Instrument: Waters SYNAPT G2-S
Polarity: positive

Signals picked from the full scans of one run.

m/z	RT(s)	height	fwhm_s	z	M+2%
1129.261	123	8.7e2	4	-	-
663.427	123	4.8e2	1	-	-
800.209	123	7.7e2	5	-	-
1023.267	123	4.2e2	2	-	-
613.156	123	6.9e2	4	-	-
874.213	123	5.6e2	1	-	-
1169.297	123	4.1e2	2	-	-
1172.289	123	4.0e2	4	-	-
800.216	124	6.3e2	6	-	-
113.004	124	4.6e2	5	-	-
300.981	124	3.7e2	1	-	-
761.195	124	7.0e2	3	-	-
103.020	125	4.9e2	3	-	-
801.206	126	6.0e2	4	-	-
1132.273	126	3.8e2	3	-	-
688.169	126	7.4e2	5	-	-
59.061	126	4.5e2	6	-	-
488.278	127	6.1e2	3	-	-
1131.264	127	5.8e2	6	-	-
1054.252	127	5.4e2	5	-	-
453.147	127	4.9e2	3	-	-
502.260	127	4.6e2	3	-	-
288.281	128	4.6e2	3	-	-
550.604	128	4.2e2	9	-	-
336.087	128	6.0e2	6	-	-
1171.292	128	5.9e2	4	-	-
242.277	128	4.1e2	7	-	-
230.102	129	5.2e2	6	-	-
874.241	129	4.1e2	5	-	-
237.051	132	7.6e2	10	-	-
230.098	132	4.9e2	5	-	-
324.950	132	3.7e2	7	-	-
244.256	133	8.2e2	7	-	-
799.216	133	4.2e2	3	-	-
1130.252	133	4.1e2	5	-	-
538.143	133	5.9e2	2	-	-
950.239	134	7.1e2	11	-	-
362.355	136	4.1e2	2	-	-
237.059	136	3.7e2	5	-	-
1098.279	136	5.9e2	3	-	-
